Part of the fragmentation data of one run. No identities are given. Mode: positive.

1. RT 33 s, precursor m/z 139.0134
78.0135 5
78.9954 82
79.0201 15
79.8973 4
80.9914 4
86.9967 3
88.9915 9
90.9899 3
97.0074 100
97.9990 10
99.0056 23
100.9959 15
101.9896 7
104.0148 13
104.9560 6
105.9631 8
106.0102 4
108.9949 5
109.0172 6
109.9604 6
115.0172 3
118.0177 15
118.9845 3
120.9855 13
122.9698 14
123.9765 16
127.0001 8
127.0221 4

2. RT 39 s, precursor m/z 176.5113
76.9973 6
86.0031 27
86.9940 11
87.9981 3
95.0093 100
96.0031 13
97.0050 3
97.9979 2
103.9906 1
104.0144 53
106.0107 2
106.9996 3
108.0091 1
108.9921 2
116.0053 27
117.0018 4
118.0027 1
118.9462 1
120.9617 1
125.0111 17
137.0037 5
146.0071 13
147.0054 3
157.0115 1

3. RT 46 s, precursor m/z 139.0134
78.9969 46
79.0208 8
88.1165 3
88.9889 14
90.9767 9
94.9759 6
96.0241 9
96.9733 4
97.0087 100
99.0073 8
104.9586 15
106.9621 9
111.0251 7
116.9680 5
117.0121 6
118.0164 5
122.9681 13
123.9739 6
124.9650 5
125.9724 4

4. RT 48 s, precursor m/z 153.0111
71.9279 5
76.9619 5
78.9963 43
88.9913 10
90.9827 6
96.9823 6
97.0079 100
101.0160 31
104.9937 17
106.9748 17
108.9908 12
109.0151 6
110.0009 4
110.0189 20
110.9896 6
118.0148 4
122.9700 7
123.0065 25
131.0163 5
132.0092 7
138.9498 5
139.0011 6
140.9789 25
141.0163 19
141.9564 9
141.9883 15
142.9949 4
150.9526 5

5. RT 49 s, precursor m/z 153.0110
72.9371 5
78.9968 37
79.0217 18
90.9490 4
90.9782 5
97.0068 100
101.0129 4
101.9225 5
102.0103 5
104.9937 7
106.9737 9
108.9902 18
109.0112 8
110.0177 8
115.0195 6
118.0148 10
122.9689 6
123.0099 12
125.0056 5
138.9491 5
138.9993 15
140.9783 16
141.0167 25
141.9848 10
142.9940 7
143.9641 5
148.9741 5
150.9550 14

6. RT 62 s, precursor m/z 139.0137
77.9901 7
78.9968 43
83.0324 4
87.0814 6
88.9929 6
90.9792 5
95.9995 16
97.0084 100
97.9888 7
99.0033 11
104.0161 7
104.9630 10
106.9689 3
112.0724 3
118.0140 15
118.8676 5
119.0130 7
122.9691 21
124.9670 4
124.9946 7
125.9689 6

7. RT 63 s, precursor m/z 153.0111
72.9361 6
78.9963 27
79.0207 8
88.9931 12
90.9797 15
97.0078 100
100.9957 12
101.0153 28
102.0148 5
104.9891 5
106.9742 11
108.1129 4
108.9913 22
109.0132 21
110.0193 18
111.0227 4
114.0031 8
118.0182 8
122.9689 6
123.0107 10
132.0158 9
138.9494 5
139.0017 11
140.9781 22
141.0166 20
141.9878 10
143.0136 4
150.9667 11

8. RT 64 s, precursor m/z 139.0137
78.9819 9
78.9967 19
79.0205 8
79.9954 3
86.9951 5
90.9786 4
91.9712 3
93.9944 5
94.9772 7
95.0090 7
95.9326 6
96.0007 14
97.0074 100
101.9969 4
102.9909 4
104.0149 6
104.9590 7
106.0123 6
106.9717 4
108.9876 3
110.9863 5
115.0150 3
116.9690 5
119.0142 4
122.9713 4
124.9846 5
125.0131 5
136.9553 4

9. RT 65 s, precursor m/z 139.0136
78.9955 28
79.0209 4
80.9924 2
81.0153 5
88.0094 4
88.9917 3
92.9868 7
95.0296 7
96.0025 7
97.0077 100
97.9872 3
98.0141 3
99.0038 10
101.9933 5
104.9594 6
106.9525 4
107.9359 3
114.9719 3
115.0184 6
118.0163 13
120.9910 3
122.9699 7
124.9646 4
125.9541 3
126.0126 10
126.9989 3

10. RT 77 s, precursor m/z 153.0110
72.9345 11
78.9948 34
79.0191 16
90.9471 5
91.0567 7
97.0079 100
100.9929 7
101.0140 35
101.1191 4
102.9312 4
104.9923 16
105.9667 4
106.9914 4
108.9928 6
110.0180 20
115.0178 9
116.9042 4
118.0159 10
123.0090 15
123.9782 8
124.9967 4
128.9478 4
132.0155 13
138.9664 7
140.9481 6
140.9807 39
141.0193 23
150.9604 7

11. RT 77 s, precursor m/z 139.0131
77.9856 18
78.9961 25
79.0207 14
80.9452 7
88.9947 12
95.9988 9
96.9649 4
97.0074 100
98.0009 17
104.9611 10
104.9964 13
105.9653 6
106.0082 7
106.9670 6
107.0294 9
107.9579 4
108.9921 8
109.0084 5
115.0170 14
117.0126 5
120.9645 3
120.9899 9
122.9688 11
125.9527 7

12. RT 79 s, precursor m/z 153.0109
72.9414 7
77.0183 10
78.9973 82
83.9528 10
88.9950 10
90.0757 6
90.9508 9
95.0303 10
97.0088 100
97.0638 6
101.0164 31
104.9968 29
108.9919 26
109.0120 34
110.0203 25
118.0168 11
120.9366 8
120.9857 7
122.0203 9
122.9698 25
123.0038 19
123.9782 7
138.9643 6
140.9801 25
141.0154 32
141.9894 19
143.9764 9
150.9493 8

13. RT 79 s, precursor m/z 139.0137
78.9963 22
79.0214 9
88.9574 12
88.9943 10
95.0098 23
96.0671 4
97.0055 100
97.9972 15
98.9570 5
99.0027 9
100.9997 16
101.9913 17
104.0128 8
109.9591 6
115.0180 20
115.9556 5
116.9683 18
118.0129 10
118.9883 9
122.9719 10
123.9782 10
124.9497 4
124.9762 7
126.9984 7

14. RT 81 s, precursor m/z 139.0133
78.9775 5
78.9974 21
79.0208 10
86.9885 5
88.9935 5
94.0123 3
95.0083 4
96.0088 5
97.0087 100
97.9946 17
99.0050 15
101.9942 4
104.9590 5
109.0087 9
111.0098 5
120.9675 7
120.9927 4
122.9685 4
123.9824 6
125.9459 5

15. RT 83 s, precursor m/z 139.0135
78.9973 42
85.9998 9
90.9813 4
97.0084 100
99.0024 8
99.9914 5
104.9592 5
109.0023 5
111.0210 2
111.9939 3
115.0195 3
115.9671 2
120.9958 6
122.9719 22
124.9671 2
125.0022 3
125.9589 2
127.0005 3
132.9659 3

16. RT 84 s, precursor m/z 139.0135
70.9394 4
78.9974 60
80.9436 5
88.9572 8
88.9923 5
95.0092 6
97.0086 100
99.0105 18
102.9993 5
106.9704 4
107.0064 7
107.9439 3
108.9558 9
109.0102 6
120.0218 3
124.9813 2

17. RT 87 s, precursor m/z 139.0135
76.9624 3
77.9872 4
78.9965 44
79.0234 7
79.9751 6
82.0101 5
86.0045 6
88.9620 4
88.9942 12
97.0075 100
99.0021 18
100.9938 5
104.9577 8
106.0123 4
106.9722 4
107.9636 5
108.9905 9
116.9669 3
117.0045 6
118.0177 7
120.9856 5
121.0052 5
122.9487 5
122.9669 19
123.9679 7
126.9569 4
127.9619 6

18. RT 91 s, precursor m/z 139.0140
78.9971 89
79.0242 10
79.9808 10
80.9429 13
86.9957 38
88.9921 16
97.0074 100
98.0002 15
99.0051 11
99.9653 9
100.0009 10
101.0012 12
103.0004 8
104.9544 10
105.0108 14
109.0126 27
110.0099 9
111.0107 15
115.0150 8
118.9783 6
119.0205 14
120.9420 8
122.9708 28
123.9723 12
123.9890 9
124.9345 11
125.0023 9
127.9531 8

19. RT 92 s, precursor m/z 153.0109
73.9434 7
78.9970 24
88.9889 7
90.9489 6
97.0083 100
100.0072 11
102.0138 7
104.9604 5
104.9949 21
108.9575 5
108.9904 18
109.0122 11
110.0178 11
112.9996 7
113.9918 7
116.9654 5
118.0143 18
122.9741 6
123.0117 22
123.9908 8
125.0007 7
127.0062 7
139.0003 17
140.9782 13
141.0159 36
141.9900 15
142.9890 10
143.9682 5

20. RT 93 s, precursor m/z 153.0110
78.9749 10
78.9956 70
79.0207 11
79.0965 6
88.9556 10
90.9515 7
90.9804 11
92.0095 12
96.9915 13
97.0077 100
101.0129 17
104.9958 45
105.9106 6
105.9351 8
106.9763 8
108.9904 21
109.0132 7
110.0179 7
111.0248 8
115.0219 13
122.9641 10
123.0111 9
124.9850 10
132.0113 17
139.0068 6
140.9776 9
141.0167 51
141.9852 18

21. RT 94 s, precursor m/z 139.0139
78.9957 8
86.9949 7
87.9999 4
88.9907 7
95.0104 4
97.0074 100
98.9801 4
101.9995 4
104.9567 8
108.9889 4
115.0212 7
115.9703 4
116.0066 3
117.0028 5
117.0154 5
118.0152 5
120.9902 10
122.9675 4
124.9637 7
125.9618 13
127.0021 6

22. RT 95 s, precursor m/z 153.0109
78.9954 21
79.0212 16
88.9995 7
90.9464 9
90.9781 13
96.9723 7
97.0078 100
98.0147 7
99.0058 7
100.9992 9
101.0150 12
103.9229 5
104.9950 15
108.0660 5
108.9950 8
109.0122 7
110.0013 7
110.0195 16
111.0141 6
118.0142 7
123.0092 32
123.9781 5
130.9827 7
132.0135 13
138.9979 15
140.9772 40
141.0170 41
143.9894 7

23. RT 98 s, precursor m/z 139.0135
77.9880 8
78.9817 7
78.9975 25
79.0199 19
86.9885 7
88.9908 8
92.9855 9
95.0002 3
96.0049 16
97.0074 100
99.0028 7
101.0066 12
102.9948 11
108.9935 6
109.0115 9
113.0204 6
115.0062 7
115.0237 7
116.9925 8
118.0181 8
120.9867 6
122.9682 23
124.9498 7

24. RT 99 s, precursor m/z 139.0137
77.9861 6
78.9941 15
79.0191 5
80.0129 4
82.9530 4
83.0194 4
86.0077 6
86.9667 4
86.9822 11
88.9938 4
97.0075 100
99.0037 5
99.9799 2
103.0013 5
104.0193 7
104.9584 6
104.9946 5
105.9638 8
107.9828 5
108.9504 4
110.0068 11
117.0127 3
122.9715 3
123.9750 7
125.0065 7

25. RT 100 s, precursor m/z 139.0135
76.9574 6
78.9966 50
79.0174 11
80.9436 5
86.9994 13
87.9906 18
88.9912 13
97.0070 100
101.0009 6
101.9924 9
102.9975 8
104.0145 10
104.9918 4
108.9925 6
110.0422 12
113.9431 7
116.9639 6
117.0121 13
118.0148 9
120.9424 8
122.9694 28
123.0072 4
123.9767 8
125.9574 5

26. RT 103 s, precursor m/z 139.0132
76.9669 7
78.0006 9
78.9970 25
79.0223 15
80.0127 8
82.9739 7
86.9921 12
88.9609 7
88.9943 10
95.0100 23
95.9946 10
97.0080 100
98.9912 7
104.0154 9
104.9555 8
106.9710 6
116.9674 26
117.0156 5
118.0182 7
119.9578 6
123.9782 12
124.9635 5
124.9846 5
125.0288 4
125.9584 6
126.9756 5

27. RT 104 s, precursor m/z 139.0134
78.9961 86
79.0214 8
87.9924 22
88.9541 7
88.9922 8
90.9786 8
91.0015 13
97.0089 100
97.9971 10
99.0043 26
103.9698 5
104.9628 12
107.9479 7
109.0136 9
118.0094 11
121.9903 7
123.9756 8

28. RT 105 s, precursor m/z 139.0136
77.9891 9
78.9982 23
79.9795 9
86.9915 18
88.9606 10
88.9890 3
95.0125 25
95.9951 18
97.0073 100
100.9958 7
104.0149 8
104.9574 13
106.9635 8
106.9963 11
108.9956 3
110.9879 11
115.0181 10
116.9623 4
117.9939 7
118.0187 10
119.0129 10
122.9710 14
123.0358 8
125.0034 13
125.9547 9
127.0012 9

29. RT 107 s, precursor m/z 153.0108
78.9967 26
79.0147 12
88.9909 8
90.9480 15
90.9795 8
97.0070 100
101.0139 12
102.9351 11
104.9609 10
104.9940 12
105.9170 8
106.9530 6
109.0098 8
110.0172 18
118.0171 31
121.9974 6
122.9718 56
123.0102 15
123.9286 5
124.9777 6
131.8234 9
132.0228 9
133.9238 12
139.0002 14
140.9783 31
141.0159 15
142.9801 11
143.9607 6

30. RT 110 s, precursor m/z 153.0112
78.9949 30
79.0185 8
87.9073 7
88.9812 5
90.9499 7
90.9785 23
94.9724 9
97.0077 100
100.9408 8
100.9957 8
104.9573 7
104.9932 21
106.9744 17
108.9914 14
109.0109 34
110.0179 40
122.9694 13
123.0070 26
123.9794 6
124.9824 9
125.0271 6
125.0608 10
138.9996 16
140.9326 7
140.9815 38
141.0159 31
141.9830 10
142.9891 7

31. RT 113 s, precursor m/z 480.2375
72.0809 2
84.0797 1
100.0733 1
112.1118 2
123.0440 22
124.0481 1
125.0257 5
136.0391 1
136.0744 2
138.0569 1
152.0336 2
153.0176 5
165.0538 8
171.0307 3
182.0824 3
210.0768 8
222.1137 33
223.1122 3
228.0864 13
229.0900 1
236.1253 4
242.1036 1
281.1458 2
293.1896 1
310.2114 1
462.2221 5
463.2126 2
480.2358 100

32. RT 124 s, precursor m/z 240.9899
80.0743 13
84.9377 13
84.9598 100
97.9688 7
102.9689 37
116.9096 14
120.9792 27
128.1056 10
134.9812 9
138.9917 37
152.9837 8
154.0832 11
157.0001 16
162.9767 57
163.1433 6
163.9780 7
171.0038 9
180.9844 52
190.0997 7
198.9970 80

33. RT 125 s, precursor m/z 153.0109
74.9297 10
78.9959 29
79.0202 11
88.9944 10
90.9443 8
90.9802 9
92.9480 9
93.0369 7
97.0079 100
98.0845 8
101.0143 23
102.0106 11
105.0435 6
106.9653 16
106.9854 10
108.9894 6
110.0211 25
118.0146 23
122.9698 12
123.0046 14
123.9256 11
124.9787 8
132.0149 9
139.0031 14
140.9838 36
141.0176 35
141.9882 10
150.9671 26

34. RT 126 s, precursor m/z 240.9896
84.0183 8
84.9600 100
102.9705 18
108.0517 3
110.0957 5
114.9707 7
115.8979 2
116.9654 3
120.9809 15
122.0294 5
134.0865 4
134.9781 17
136.0149 5
138.9929 22
149.1009 5
152.9914 10
155.0427 7
156.9969 4
157.1045 4
162.9761 37
163.1495 8
180.8219 8
180.9209 8
180.9853 72
198.9976 54
199.1071 4
209.0656 8

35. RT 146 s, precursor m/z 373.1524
99.0821 6
102.0445 4
115.0420 3
122.0414 3
132.0550 4
135.0805 4
145.1053 3
147.0435 11
148.0485 3
149.0585 5
160.0489 4
162.0373 4
162.0701 9
163.0383 16
175.0408 4
176.0429 8
177.0553 6
178.0631 14
190.0605 26
191.0306 4
193.0854 12
221.0801 100
222.0923 3
253.1558 4
294.9514 6
299.1822 4
313.1774 4
355.1817 3

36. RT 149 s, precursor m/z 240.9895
84.9585 100
85.0159 4
85.9667 8
91.0362 5
91.0555 4
95.0488 5
102.9678 22
117.0569 4
120.9400 5
120.9818 17
123.0049 4
123.0447 4
125.0929 8
135.1069 3
138.0294 4
138.9929 8
144.0992 4
150.9708 4
155.0197 3
157.0180 4
157.0626 4
162.9756 30
167.0672 3
180.9842 48
181.0560 12
187.0578 3
198.9954 43
206.1648 4

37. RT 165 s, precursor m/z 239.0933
77.0413 14
79.0524 20
84.0815 19
84.9599 45
91.0545 38
95.0506 20
104.0205 19
107.0490 29
112.0764 28
118.0423 14
121.0638 25
124.1126 29
130.0396 19
132.0607 14
135.0439 15
147.0435 62
149.0561 44
154.0858 100
160.0519 24
161.0603 15
162.0663 20
163.0401 29
166.1683 17
167.0743 18
190.0646 43
206.0586 17
221.0800 84
224.0717 14

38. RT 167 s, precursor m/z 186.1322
77.0038 13
79.0202 100
80.0189 10
81.0012 5
93.0361 7
95.0164 6
95.0337 6
97.9697 5
97.9939 9
113.9665 4
115.0531 7
117.0769 8
125.0038 4
135.0831 8
136.9504 5
140.0276 5
141.9534 5
142.9500 7
143.9294 8
143.9842 12
145.1030 7
151.9452 4
152.9341 11
154.9082 6
159.0093 6
163.1147 12
164.1125 4
167.0681 7

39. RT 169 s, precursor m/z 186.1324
71.9297 4
75.0261 11
77.0048 3
79.0204 100
89.9413 2
90.9016 3
90.9500 4
95.0161 9
96.9981 3
97.0328 16
99.0615 5
115.0602 3
117.0732 4
125.9728 3
126.9272 3
127.0934 3
132.9626 3
140.0297 2
142.0761 4
142.9720 3
145.1077 4
147.9740 2
150.9683 2
152.0656 3
154.9324 3
159.0068 3
163.1096 7
170.9377 3

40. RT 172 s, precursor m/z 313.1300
78.9265 4
79.0547 2
81.0674 3
105.0328 4
105.0670 2
107.0455 2
118.0395 3
123.0449 2
125.0262 2
137.0588 6
138.0644 9
148.0526 31
149.0602 3
151.0396 3
151.0769 2
163.0754 3
164.0715 3
166.0659 6
174.9520 3
176.1034 3
177.9206 3
181.0862 100
182.0850 16
195.1010 3
204.9537 2
219.0409 5
223.0761 3
223.0986 2

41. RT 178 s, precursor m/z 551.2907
81.0700 6
95.0854 5
135.0431 5
149.1323 4
163.0395 100
164.0428 15
165.0523 6
175.0676 4
178.0496 41
179.0515 11
181.0490 6
189.0885 4
190.0527 4
192.0664 4
225.0467 5
231.0946 4
232.1003 4
234.1146 16
302.1729 6
353.2125 8
354.2119 4
370.2413 4
371.2250 59
372.2246 10
388.2498 11
389.2345 41
390.2417 5
491.2500 14

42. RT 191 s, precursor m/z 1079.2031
372.0600 2
373.0449 7
374.0217 1
375.0612 100
376.0262 2
376.0647 19
377.0598 18
378.0612 2
382.0608 1
383.0586 2
393.0583 1

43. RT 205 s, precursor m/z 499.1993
121.0652 87
123.0444 100
145.0636 36
159.0808 33
171.1177 49
177.0905 40
199.1100 46
207.1200 61
217.1023 36
223.1113 45
225.0829 36
237.0871 44
251.1158 35
252.1118 39
261.1237 50
263.1476 50
275.1387 63
279.1411 41
293.1545 34
303.1357 41
321.1476 98
339.1533 37
341.1396 38
381.1583 41
393.1681 30
411.1784 37
439.1700 74
457.1819 77

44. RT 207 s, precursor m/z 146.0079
69.9894 38
72.9399 40
92.9850 24
95.0096 95
95.9960 85
104.0137 96
106.9604 34
108.9510 44
116.0072 100
116.9108 35
121.9879 17
122.9579 36
125.0126 72
131.9757 23
134.9214 28

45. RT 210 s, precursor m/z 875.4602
163.0390 52
164.0423 4
165.0523 1
177.1637 2
187.1471 4
189.1636 5
205.1583 3
307.0597 3
325.0682 1
351.1955 2
369.2068 7
370.2112 2
429.2284 100
430.2315 20
431.2332 3
513.2260 1
531.2410 4
532.2421 1
719.3990 2

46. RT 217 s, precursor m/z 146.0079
71.9297 18
77.9881 50
86.0031 19
86.9926 90
95.0088 100
95.9982 15
99.0047 27
103.9771 30
104.0121 45
108.9927 18
116.0009 36
128.9510 19
134.9291 18

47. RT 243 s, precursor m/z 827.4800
309.1403 5
324.1494 2
333.1794 2
351.1793 3
380.2155 3
383.2335 2
393.2365 3
394.2467 2
405.1753 12
406.1678 2
486.2404 2
491.2492 9
492.2476 4
509.2630 2
510.2590 2
535.3121 2
551.3059 2
555.2865 2
605.3337 2
609.3143 30
610.3174 8
623.3455 6
624.3416 4
709.4113 2
727.4420 2
759.4232 2
825.9667 4
827.4794 100

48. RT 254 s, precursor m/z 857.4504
163.0397 40
164.0419 3
177.1635 1
187.1478 4
189.1627 4
191.0713 1
205.1589 2
351.1972 1
369.2062 7
370.2108 1
429.2278 100
430.2319 20
431.2340 2

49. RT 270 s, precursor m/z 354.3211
73.0472 21
75.0247 19
77.0418 24
79.0188 67
79.0354 37
91.0019 28
97.0330 44
99.0622 44
117.0681 21
141.1089 23
147.0875 20
161.0982 17
163.1029 19
169.9557 23
184.8863 24
192.9152 20
204.8970 19
207.8889 23
230.0065 18
246.2354 17
275.9192 18
289.2548 17
293.9263 18
313.2126 17
313.2948 74
314.3070 21
331.3040 100
354.3260 25

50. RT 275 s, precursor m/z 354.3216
77.0428 9
78.0047 10
79.0184 100
91.0574 9
93.0368 24
95.0153 16
95.0842 12
97.0320 14
99.0136 9
99.0653 13
101.0721 13
103.0549 22
109.1005 9
112.0443 9
113.0267 28
117.0736 17
121.0638 9
129.0760 14
131.0569 16
141.1135 18
147.0840 16
149.0986 13
155.1237 10
201.0223 9
232.2188 9
313.2985 17
331.3024 22
338.3413 15

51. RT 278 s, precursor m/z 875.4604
123.1166 1
163.0391 32
164.0419 4
175.1491 1
177.1637 2
187.1493 4
189.1615 4
205.1597 4
295.0597 2
307.0551 1
325.0721 3
341.2191 1
369.2049 19
370.2127 6
429.2279 100
430.2306 23
431.2394 2
501.2230 1
797.4094 1
857.4468 3
858.4609 1

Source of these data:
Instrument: Maxis II HD Bruker q-TOF
Preparation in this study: Pooled natural product standards from 96-well plates; single LC method for both polarities; Maxis II HD Bruker q-TOF, positive ESI, data-dependent MS/MS.
Study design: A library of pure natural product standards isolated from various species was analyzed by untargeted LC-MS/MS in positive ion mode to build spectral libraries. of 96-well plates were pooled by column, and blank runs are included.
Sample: run type: standard
Dataset: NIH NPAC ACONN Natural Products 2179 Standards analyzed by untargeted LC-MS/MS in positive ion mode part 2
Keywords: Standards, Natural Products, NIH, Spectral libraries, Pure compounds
